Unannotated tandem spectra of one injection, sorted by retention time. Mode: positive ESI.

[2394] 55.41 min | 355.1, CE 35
243.0   1%, 261.1   2%, 267.0   100%, 269.1   1%, 284.8   8%, 292.2   1%, 295.1   2%, 297.0   2%, 298.9   1%, 308.1   1%, 309.1   3%, 310.3   1%, 311.2   4%, 312.0   1%, 313.3   1%, 314.0   2%, 318.8   3%, 323.2   2%, 325.2   2%, 326.2   1%, 327.2   3%, 335.3   2%, 336.2   7%, 337.1   26%, 338.0   2%, 339.1   4%, 354.8   2%

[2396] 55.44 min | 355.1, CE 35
211.0   1%, 227.1   1%, 237.2   1%, 239.2   1%, 255.2   1%, 260.9   2%, 267.0   100%, 284.2   3%, 285.0   10%, 291.2   1%, 292.7   1%, 295.1   2%, 296.1   2%, 308.2   1%, 309.1   2%, 310.3   1%, 311.2   3%, 312.3   1%, 313.8   4%, 319.2   3%, 323.2   1%, 326.2   1%, 327.2   2%, 335.1   3%, 336.3   8%, 337.0   26%, 338.2   2%, 339.2   4%, 340.2   1%, 355.1   2%

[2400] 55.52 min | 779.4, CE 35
270.1   5%, 409.3   5%, 480.4   13%, 534.3   10%, 551.2   24%, 619.0   8%, 643.0   19%, 644.0   5%, 647.1   8%, 651.2   6%, 653.0   5%, 664.8   38%, 665.9   20%, 666.5   13%, 682.9   5%, 685.0   10%, 694.6   6%, 696.6   7%, 716.1   9%, 717.2   5%, 719.6   17%, 726.7   5%, 733.1   15%, 734.4   18%, 735.3   10%, 740.7   8%, 741.5   7%, 743.0   44%, 750.9   9%, 751.6   19%, 752.8   6%, 758.3   9%, 759.2   12%, 760.8   100%, 761.7   72%, 762.5   54%

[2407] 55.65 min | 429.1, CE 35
289.2   3%, 301.1   3%, 334.1   20%, 335.1   12%, 341.0   100%, 348.9   4%, 353.5   3%, 354.2   4%, 357.8   5%, 358.7   7%, 368.4   5%, 369.2   4%, 370.0   4%, 371.1   4%, 372.0   3%, 374.8   6%, 383.1   6%, 384.5   6%, 385.2   10%, 386.1   5%, 387.2   5%, 388.1   4%, 390.3   3%, 391.2   3%, 392.2   6%, 393.1   11%, 394.1   4%, 399.0   3%, 400.1   3%, 401.0   5%, 407.5   3%, 409.0   14%, 410.2   39%, 411.1   64%, 412.2   4%, 428.8   7%

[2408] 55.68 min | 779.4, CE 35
436.5   5%, 437.2   6%, 480.4   12%, 551.2   9%, 552.4   6%, 599.6   6%, 609.2   7%, 643.0   16%, 647.1   9%, 663.6   9%, 664.8   49%, 666.3   20%, 678.5   5%, 684.9   10%, 686.6   5%, 690.5   7%, 693.8   6%, 706.1   7%, 707.2   5%, 716.0   9%, 718.7   14%, 720.0   20%, 721.3   6%, 723.1   7%, 733.0   19%, 734.3   10%, 735.4   7%, 741.3   10%, 742.6   8%, 743.2   37%, 744.5   12%, 748.9   13%, 751.3   23%, 759.1   14%, 761.0   100%, 762.1   61%

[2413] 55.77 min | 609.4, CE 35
282.0   3%, 316.1   4%, 440.5   3%, 465.1   6%, 473.2   14%, 480.9   7%, 483.3   4%, 489.7   3%, 494.9   17%, 495.6   3%, 513.0   3%, 515.0   9%, 521.5   3%, 522.9   5%, 524.1   5%, 529.4   3%, 535.4   7%, 536.8   5%, 538.4   3%, 547.2   3%, 549.8   15%, 551.1   8%, 552.5   5%, 554.6   3%, 562.8   7%, 564.0   6%, 565.1   10%, 567.8   6%, 571.0   4%, 572.8   27%, 578.7   3%, 583.3   3%, 589.0   13%, 590.1   7%, 591.1   100%, 592.1   15%

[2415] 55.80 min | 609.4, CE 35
316.3   2%, 343.1   3%, 467.2   3%, 473.1   5%, 481.2   4%, 490.4   3%, 495.0   19%, 497.2   3%, 513.2   3%, 515.1   15%, 516.2   4%, 525.0   3%, 531.8   4%, 532.9   4%, 536.9   4%, 537.5   3%, 547.3   4%, 549.2   7%, 550.0   9%, 550.9   3%, 552.1   4%, 556.4   3%, 563.0   4%, 565.1   6%, 566.0   5%, 568.1   5%, 570.8   8%, 573.1   22%, 574.2   4%, 577.1   5%, 589.1   18%, 590.9   100%, 592.0   16%, 592.9   5%, 594.1   3%, 599.6   3%

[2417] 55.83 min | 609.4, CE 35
392.0   3%, 472.9   7%, 473.8   3%, 494.9   14%, 505.4   3%, 508.7   4%, 511.2   3%, 514.9   14%, 515.9   9%, 521.2   5%, 529.1   3%, 534.6   3%, 538.2   3%, 546.2   3%, 548.0   3%, 549.1   11%, 550.0   8%, 551.0   7%, 551.7   3%, 552.5   5%, 553.3   4%, 563.1   12%, 565.4   12%, 567.5   4%, 568.7   3%, 571.1   6%, 573.0   21%, 574.0   3%, 577.0   3%, 579.0   3%, 581.0   6%, 589.0   17%, 590.4   26%, 591.1   100%, 592.3   9%, 609.5   4%

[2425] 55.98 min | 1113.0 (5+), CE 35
758.6   24%, 894.8   23%, 951.3   37%, 959.0   62%, 1012.2   20%, 1015.5   20%, 1047.1   26%, 1048.9   27%, 1053.4   100%, 1055.3   21%, 1068.0   25%, 1072.0   32%, 1075.9   47%, 1076.7   19%, 1083.2   34%, 1094.0   63%, 1094.9   26%, 1095.7   21%, 1097.0   22%, 1143.4   21%, 1170.9   19%, 1172.0   47%, 1196.9   32%, 1201.3   48%, 1202.3   19%, 1224.9   86%, 1253.2   30%, 1258.2   20%, 1266.2   42%, 1274.3   27%, 1281.8   21%, 1282.8   39%, 1285.7   21%, 1297.4   23%, 1335.1   19%, 1343.7   35%

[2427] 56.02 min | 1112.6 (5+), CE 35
602.5   20%, 734.9   21%, 858.7   25%, 932.6   33%, 977.5   19%, 978.1   22%, 997.4   25%, 998.1   51%, 1022.2   22%, 1033.5   27%, 1038.7   32%, 1046.6   28%, 1047.4   24%, 1052.5   34%, 1053.2   28%, 1066.0   52%, 1067.6   19%, 1075.7   68%, 1093.8   100%, 1096.1   32%, 1128.4   24%, 1143.3   23%, 1160.3   21%, 1196.3   22%, 1202.2   38%, 1213.0   21%, 1237.7   23%, 1257.2   23%, 1258.1   32%, 1279.0   27%, 1282.0   22%, 1289.1   58%, 1297.0   37%, 1321.8   23%, 1334.2   26%, 1571.3   20%

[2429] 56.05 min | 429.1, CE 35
146.9   3%, 315.5   4%, 333.2   3%, 334.1   12%, 335.1   19%, 341.1   100%, 343.2   3%, 353.2   4%, 356.6   6%, 358.1   6%, 359.0   5%, 364.9   4%, 366.4   3%, 369.1   6%, 369.9   5%, 371.3   6%, 372.2   3%, 373.2   5%, 374.7   8%, 383.1   5%, 384.5   10%, 385.2   19%, 386.9   3%, 388.0   7%, 390.1   3%, 390.8   3%, 392.5   11%, 393.3   7%, 400.3   10%, 401.2   6%, 402.0   3%, 408.2   4%, 409.0   12%, 410.2   35%, 411.1   92%, 411.9   15%

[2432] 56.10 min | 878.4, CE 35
536.3   14%, 551.4   11%, 586.0   8%, 650.4   7%, 664.3   26%, 692.5   8%, 740.1   10%, 741.6   10%, 742.4   7%, 747.3   16%, 761.6   8%, 763.5   29%, 764.3   25%, 765.4   52%, 779.4   11%, 784.2   12%, 814.3   7%, 816.2   11%, 817.8   11%, 818.7   30%, 826.5   7%, 832.0   27%, 833.2   17%, 834.0   16%, 835.1   7%, 839.9   16%, 841.4   14%, 842.2   39%, 843.3   16%, 846.1   11%, 850.4   67%, 857.7   19%, 858.6   13%, 859.8   99%, 860.6   91%, 861.6   100%

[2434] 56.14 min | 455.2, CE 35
211.1   45%, 227.0   3%, 267.1   53%, 318.8   3%, 327.0   3%, 341.1   7%, 355.0   3%, 357.3   3%, 358.9   7%, 360.9   13%, 369.1   3%, 378.7   3%, 381.4   4%, 393.4   6%, 394.5   3%, 395.3   5%, 396.1   7%, 396.9   3%, 398.5   5%, 399.3   7%, 409.0   10%, 410.4   5%, 411.2   8%, 412.0   5%, 413.9   10%, 416.7   5%, 419.2   12%, 426.4   3%, 427.2   13%, 428.1   3%, 435.1   8%, 436.4   6%, 437.1   100%, 438.1   10%, 454.9   7%, 455.6   3%

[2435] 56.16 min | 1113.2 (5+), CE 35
664.5   24%, 780.4   27%, 932.3   35%, 951.6   38%, 953.5   28%, 959.7   44%, 976.8   52%, 1048.9   24%, 1053.0   56%, 1075.2   36%, 1077.0   33%, 1092.9   32%, 1094.1   80%, 1094.9   58%, 1095.6   43%, 1143.7   34%, 1168.2   32%, 1171.2   67%, 1172.0   32%, 1174.3   31%, 1175.3   56%, 1196.4   24%, 1202.3   47%, 1206.8   40%, 1213.7   30%, 1221.2   39%, 1224.9   75%, 1252.7   26%, 1253.5   100%, 1258.5   57%, 1259.6   25%, 1283.1   30%, 1338.6   51%, 1343.3   36%, 1380.9   33%, 1437.7   31%

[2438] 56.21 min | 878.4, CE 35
551.4   22%, 579.5   10%, 664.6   13%, 692.7   11%, 730.4   13%, 731.6   8%, 741.6   9%, 742.2   11%, 743.1   11%, 744.4   8%, 746.0   8%, 747.2   11%, 749.4   9%, 761.5   19%, 763.6   30%, 764.3   22%, 765.3   47%, 779.4   12%, 783.8   8%, 806.4   9%, 813.9   17%, 818.7   27%, 825.1   9%, 831.8   22%, 833.6   20%, 834.4   10%, 840.1   19%, 841.9   23%, 843.7   10%, 850.4   98%, 852.3   8%, 857.8   22%, 858.6   11%, 859.7   100%, 860.5   90%, 861.5   95%

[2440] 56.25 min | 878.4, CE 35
480.3   8%, 551.3   9%, 623.2   8%, 664.3   7%, 666.7   8%, 692.6   8%, 733.1   9%, 742.0   10%, 745.7   9%, 760.9   12%, 762.1   10%, 763.5   21%, 764.2   42%, 765.4   46%, 779.4   9%, 784.0   7%, 784.8   7%, 789.9   9%, 816.6   9%, 817.9   11%, 818.7   23%, 820.7   9%, 831.6   16%, 832.3   13%, 833.4   21%, 834.3   17%, 839.9   14%, 841.8   27%, 843.0   15%, 843.7   7%, 850.4   67%, 857.5   23%, 858.3   16%, 859.8   100%, 860.6   92%, 861.5   69%

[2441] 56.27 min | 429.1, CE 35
298.2   3%, 301.2   4%, 315.1   4%, 316.3   3%, 317.2   3%, 333.6   3%, 334.2   14%, 335.1   17%, 341.1   100%, 349.3   4%, 356.0   4%, 358.3   13%, 369.2   8%, 370.2   4%, 371.3   5%, 372.2   4%, 373.3   4%, 375.0   8%, 382.0   4%, 383.2   6%, 384.2   13%, 385.1   17%, 387.3   3%, 388.1   8%, 391.1   4%, 392.3   6%, 393.2   16%, 398.4   4%, 399.2   4%, 401.3   7%, 408.3   6%, 409.1   8%, 410.1   31%, 411.0   100%, 411.9   8%, 428.9   7%

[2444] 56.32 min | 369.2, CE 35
209.1   2%, 211.1   2%, 223.2   2%, 227.1   4%, 241.2   2%, 243.1   3%, 245.1   2%, 251.0   2%, 255.3   2%, 259.3   4%, 269.3   2%, 275.0   5%, 276.0   2%, 277.2   2%, 279.2   2%, 281.1   9%, 291.2   5%, 293.2   5%, 295.3   2%, 297.2   2%, 305.4   3%, 307.0   2%, 309.0   3%, 311.2   3%, 315.3   3%, 323.3   9%, 325.1   4%, 326.0   2%, 327.0   3%, 328.0   10%, 333.1   19%, 341.1   5%, 349.1   6%, 350.5   7%, 351.2   100%, 352.2   5%

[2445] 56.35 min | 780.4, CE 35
437.4   6%, 480.4   5%, 481.4   4%, 534.4   5%, 546.5   5%, 551.4   15%, 552.3   4%, 601.5   5%, 609.7   5%, 617.1   4%, 643.6   9%, 644.3   6%, 647.2   7%, 664.4   14%, 665.6   17%, 666.3   20%, 667.3   5%, 685.9   6%, 707.6   5%, 717.3   6%, 718.3   6%, 720.3   11%, 720.9   16%, 733.6   12%, 734.4   9%, 736.2   10%, 742.1   7%, 743.8   17%, 744.9   7%, 751.4   13%, 752.5   6%, 759.7   8%, 760.4   9%, 761.4   32%, 762.3   100%, 763.4   14%

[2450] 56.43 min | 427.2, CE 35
283.2   3%, 299.1   4%, 300.9   3%, 313.1   3%, 314.3   3%, 333.1   16%, 335.1   3%, 339.5   3%, 341.2   5%, 350.9   3%, 353.3   3%, 363.3   4%, 366.1   4%, 367.2   5%, 368.2   8%, 369.3   5%, 371.0   6%, 381.2   10%, 382.4   5%, 383.2   10%, 384.1   4%, 385.7   11%, 386.7   5%, 389.4   4%, 391.0   10%, 392.0   3%, 398.1   4%, 399.1   5%, 400.1   3%, 406.5   4%, 407.2   21%, 408.6   31%, 409.3   100%, 410.4   5%, 417.7   4%, 425.7   3%

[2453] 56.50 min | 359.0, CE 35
211.0   3%, 212.1   3%, 245.0   3%, 267.8   2%, 269.0   7%, 270.1   8%, 271.1   3%, 274.3   3%, 284.2   2%, 286.3   2%, 287.1   2%, 289.2   3%, 291.2   3%, 295.1   2%, 297.0   2%, 299.1   5%, 300.2   4%, 302.2   3%, 303.1   2%, 309.1   2%, 313.2   5%, 314.2   7%, 315.2   7%, 316.2   5%, 317.2   3%, 318.0   6%, 322.5   5%, 323.3   2%, 326.8   5%, 330.2   3%, 331.2   5%, 339.1   12%, 340.5   34%, 341.1   100%, 342.2   3%, 358.9   10%

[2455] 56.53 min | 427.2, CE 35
298.9   3%, 313.1   7%, 331.0   3%, 332.4   4%, 333.1   9%, 334.1   2%, 339.1   3%, 341.3   3%, 350.8   4%, 353.2   3%, 354.3   3%, 363.1   3%, 367.1   7%, 368.1   5%, 369.2   7%, 371.1   3%, 380.6   4%, 383.0   13%, 383.9   2%, 385.7   8%, 386.6   3%, 388.9   5%, 390.8   8%, 391.5   6%, 397.3   3%, 399.2   9%, 400.0   4%, 403.6   4%, 407.1   12%, 408.2   14%, 409.1   100%, 410.1   11%, 411.2   2%, 417.9   3%, 425.3   2%, 426.9   10%

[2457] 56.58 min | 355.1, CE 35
241.1   1%, 254.9   3%, 260.4   2%, 267.0   100%, 269.1   2%, 272.2   1%, 275.8   1%, 280.9   1%, 284.2   2%, 284.9   12%, 291.1   1%, 294.5   2%, 296.2   2%, 297.2   2%, 298.4   1%, 299.2   2%, 308.3   1%, 309.2   3%, 310.6   2%, 311.3   2%, 314.1   3%, 317.2   1%, 318.8   4%, 325.4   1%, 326.5   2%, 327.3   1%, 335.2   5%, 336.4   13%, 337.1   27%, 338.1   4%, 339.0   4%, 354.8   2%

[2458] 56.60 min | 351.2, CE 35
157.1   2%, 187.1   2%, 207.1   3%, 209.1   8%, 223.1   3%, 225.2   5%, 227.1   4%, 235.1   2%, 237.1   2%, 241.2   5%, 243.1   2%, 257.1   2%, 263.1   6%, 265.1   3%, 266.1   2%, 267.0   3%, 275.3   7%, 277.2   3%, 281.3   2%, 288.7   2%, 289.4   2%, 290.4   3%, 291.2   8%, 292.1   3%, 293.1   7%, 295.1   3%, 305.2   9%, 307.2   8%, 308.6   4%, 309.9   10%, 315.2   15%, 323.2   9%, 331.0   7%, 333.1   100%, 334.0   6%, 351.0   4%

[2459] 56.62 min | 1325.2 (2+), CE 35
817.6   43%, 833.4   26%, 834.6   30%, 959.6   27%, 980.7   92%, 1015.6   29%, 1033.6   25%, 1096.8   30%, 1127.8   60%, 1146.4   41%, 1154.5   40%, 1186.6   47%, 1199.2   39%, 1210.6   28%, 1226.9   25%, 1259.6   54%, 1269.5   35%, 1274.6   29%, 1280.9   30%, 1295.5   56%, 1304.4   37%, 1305.0   42%, 1306.7   59%, 1368.1   28%, 1389.6   96%, 1502.7   25%, 1503.8   40%, 1615.8   24%, 1668.9   38%, 1744.8   25%, 1816.3   37%, 1831.9   100%, 1833.0   51%, 1928.6   34%, 1931.1   49%, 1932.1   56%

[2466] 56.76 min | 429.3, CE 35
269.4   3%, 299.0   3%, 314.8   3%, 329.2   2%, 334.2   6%, 335.1   6%, 341.0   100%, 349.0   3%, 352.6   3%, 353.3   3%, 356.1   3%, 357.1   3%, 358.1   5%, 358.9   3%, 366.7   3%, 367.8   3%, 369.3   3%, 371.0   3%, 372.1   4%, 373.2   2%, 375.1   3%, 383.0   3%, 384.5   4%, 385.2   7%, 387.0   3%, 390.9   2%, 392.5   5%, 393.3   8%, 394.2   4%, 401.2   7%, 408.2   5%, 409.3   11%, 410.3   53%, 411.2   86%, 412.1   8%, 420.1   3%

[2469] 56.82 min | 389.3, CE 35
245.2   1%, 253.2   3%, 271.2   18%, 311.3   1%, 317.2   8%, 335.2   38%, 343.2   1%, 345.1   1%, 352.7   8%, 353.3   91%, 371.2   100%, 372.1   2%

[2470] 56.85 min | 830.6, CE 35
603.4   8%, 627.6   4%, 644.6   4%, 694.1   8%, 698.1   4%, 716.1   30%, 730.2   5%, 734.5   7%, 736.3   7%, 737.3   4%, 741.3   4%, 742.1   5%, 744.9   4%, 755.3   4%, 757.3   5%, 766.4   6%, 767.3   5%, 768.1   8%, 771.0   19%, 772.0   5%, 775.9   14%, 782.9   7%, 784.2   21%, 786.1   11%, 791.9   17%, 792.8   12%, 794.1   37%, 794.9   23%, 799.0   5%, 802.0   4%, 810.1   36%, 811.3   39%, 812.2   100%, 813.1   26%, 813.7   9%, 821.3   5%

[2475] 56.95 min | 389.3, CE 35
245.1   2%, 253.1   2%, 271.1   12%, 295.1   3%, 303.2   1%, 317.2   8%, 325.2   2%, 329.5   1%, 335.2   33%, 345.1   4%, 347.8   2%, 353.2   82%, 361.1   3%, 369.1   3%, 371.1   100%, 372.1   4%, 388.9   3%

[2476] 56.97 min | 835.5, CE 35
411.4   3%, 429.4   100%, 693.1   3%, 699.0   8%, 699.7   3%, 703.0   3%, 706.4   4%, 715.6   2%, 721.0   25%, 721.8   5%, 735.1   3%, 738.9   3%, 741.8   3%, 749.7   3%, 751.0   3%, 763.2   3%, 771.3   3%, 772.2   4%, 773.0   3%, 775.3   8%, 776.0   9%, 779.0   2%, 780.9   3%, 788.8   9%, 790.0   3%, 791.1   6%, 792.9   2%, 797.0   9%, 798.1   5%, 799.2   36%, 807.2   3%, 815.0   17%, 816.0   10%, 816.6   6%, 817.2   60%, 818.4   6%

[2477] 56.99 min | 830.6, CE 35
694.1   16%, 695.1   11%, 698.1   18%, 708.4   6%, 716.1   28%, 717.0   8%, 732.5   6%, 733.7   7%, 734.9   6%, 737.0   6%, 744.4   9%, 745.3   7%, 756.2   7%, 758.4   9%, 764.5   6%, 766.2   13%, 768.0   9%, 770.4   13%, 771.1   14%, 772.1   8%, 773.2   8%, 774.3   10%, 776.2   8%, 784.0   23%, 784.7   8%, 786.1   10%, 787.0   19%, 792.2   27%, 793.3   16%, 794.2   53%, 795.2   13%, 798.0   6%, 810.0   19%, 811.4   52%, 812.3   100%, 813.1   45%

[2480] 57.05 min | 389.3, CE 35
243.2   3%, 253.2   3%, 271.2   11%, 285.1   1%, 293.0   1%, 295.1   3%, 303.3   2%, 304.4   1%, 307.3   4%, 311.3   1%, 315.3   1%, 317.3   6%, 325.3   2%, 329.0   1%, 335.3   25%, 343.4   2%, 345.1   3%, 348.0   3%, 353.2   87%, 361.1   2%, 369.0   3%, 371.1   100%, 371.9   6%, 389.0   3%

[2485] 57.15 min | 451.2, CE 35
267.1   1%, 299.0   2%, 314.8   2%, 315.9   2%, 323.0   2%, 337.1   3%, 355.4   2%, 357.0   6%, 358.0   3%, 363.2   2%, 370.9   2%, 374.2   1%, 377.5   3%, 387.7   1%, 389.3   3%, 391.0   2%, 392.9   3%, 394.4   1%, 395.3   9%, 404.8   2%, 406.3   2%, 407.1   10%, 408.2   1%, 409.2   2%, 410.0   3%, 414.1   2%, 415.1   8%, 416.2   2%, 421.1   2%, 423.1   5%, 424.1   2%, 431.1   6%, 433.1   100%, 434.2   7%, 436.3   1%, 451.0   4%

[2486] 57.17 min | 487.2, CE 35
368.5   1%, 372.9   3%, 392.9   4%, 394.1   1%, 411.0   1%, 413.2   2%, 423.3   2%, 427.3   1%, 428.1   2%, 429.4   3%, 430.3   1%, 440.6   1%, 441.7   2%, 443.1   3%, 444.1   1%, 445.6   2%, 449.3   6%, 451.3   100%, 467.1   8%, 468.5   7%, 469.2   27%, 470.0   6%

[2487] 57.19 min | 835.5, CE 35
429.4   100%, 605.4   6%, 698.9   17%, 700.0   4%, 709.2   6%, 721.0   27%, 722.0   7%, 737.1   4%, 739.5   6%, 741.0   8%, 745.3   5%, 750.1   7%, 755.1   7%, 758.9   6%, 762.8   6%, 771.4   6%, 772.1   8%, 775.3   8%, 776.0   10%, 779.0   5%, 783.3   5%, 788.7   18%, 789.6   5%, 791.1   9%, 792.2   5%, 795.5   4%, 796.9   4%, 798.0   5%, 799.0   48%, 799.9   7%, 814.7   16%, 815.3   21%, 816.5   17%, 817.3   90%, 818.4   7%, 820.1   4%

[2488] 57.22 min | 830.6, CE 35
393.4   4%, 693.8   9%, 703.6   7%, 715.7   15%, 716.5   11%, 717.3   5%, 721.8   5%, 733.8   4%, 737.3   5%, 744.9   6%, 753.0   6%, 756.2   7%, 766.7   14%, 769.1   7%, 769.8   4%, 770.9   28%, 772.3   6%, 776.3   8%, 783.5   4%, 784.1   4%, 784.8   6%, 786.4   9%, 791.5   5%, 792.4   8%, 793.8   20%, 794.7   13%, 796.6   5%, 799.6   4%, 800.8   6%, 802.1   4%, 810.1   21%, 810.8   10%, 812.0   100%, 813.1   39%, 814.5   4%, 830.3   4%

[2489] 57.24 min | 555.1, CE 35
369.0   4%, 419.0   7%, 424.4   4%, 429.2   15%, 441.0   13%, 449.3   5%, 451.3   9%, 461.1   11%, 462.1   5%, 467.1   6%, 468.8   7%, 481.4   6%, 494.2   4%, 495.1   8%, 496.1   11%, 497.0   6%, 498.5   4%, 499.2   7%, 500.0   13%, 501.0   13%, 509.3   12%, 510.6   17%, 511.4   10%, 512.6   4%, 516.5   8%, 517.4   11%, 518.4   31%, 519.2   100%, 525.0   5%, 527.4   6%, 534.0   5%, 535.1   14%, 536.3   52%, 537.2   80%, 538.1   13%, 555.2   4%

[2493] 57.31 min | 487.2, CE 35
358.9   1%, 373.0   3%, 385.4   2%, 393.0   3%, 399.2   1%, 406.7   1%, 413.3   2%, 415.2   1%, 423.2   1%, 424.3   2%, 425.2   2%, 427.1   2%, 428.1   2%, 428.9   4%, 430.1   2%, 431.0   1%, 441.1   3%, 443.2   3%, 444.4   1%, 445.8   4%, 449.3   3%, 451.2   100%, 458.1   1%, 459.2   2%, 467.1   6%, 468.6   11%, 469.2   28%, 470.1   5%, 486.9   1%

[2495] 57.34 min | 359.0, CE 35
203.0   2%, 211.1   3%, 229.1   2%, 251.2   3%, 257.0   3%, 265.2   5%, 268.1   2%, 269.0   8%, 270.1   4%, 279.1   3%, 285.1   5%, 286.6   3%, 287.3   2%, 294.9   3%, 299.0   4%, 302.2   3%, 303.3   3%, 305.0   5%, 312.3   6%, 313.1   7%, 314.1   3%, 315.1   8%, 316.1   3%, 318.0   13%, 322.1   3%, 323.1   9%, 327.0   7%, 328.3   2%, 329.1   4%, 330.8   7%, 339.0   6%, 340.4   38%, 341.1   100%, 342.0   5%, 343.0   10%, 358.9   5%

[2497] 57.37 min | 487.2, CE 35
332.8   1%, 338.3   1%, 351.3   1%, 355.2   1%, 359.2   2%, 361.1   2%, 368.4   1%, 373.0   4%, 393.0   3%, 399.9   2%, 401.3   2%, 411.3   1%, 413.2   3%, 414.7   1%, 423.3   1%, 424.2   2%, 425.3   2%, 427.4   5%, 428.2   2%, 429.3   2%, 431.3   2%, 433.3   2%, 441.0   3%, 443.0   5%, 446.0   2%, 448.8   3%, 449.5   3%, 450.6   9%, 451.3   100%, 459.2   4%, 466.6   2%, 467.3   7%, 468.4   9%, 469.2   47%, 470.1   4%, 487.0   2%

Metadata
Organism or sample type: Homo sapiens
MS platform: Thermo LTQ XL
This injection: method: gel loaded with 175ug_Peptide; fraction: gel slice 10; material: sweat; treatment: exercise on treadmill; chromatography: Reversed phase; Easy-Spray PepMap 50µm x 150µm, 100Å, 2µm
Project: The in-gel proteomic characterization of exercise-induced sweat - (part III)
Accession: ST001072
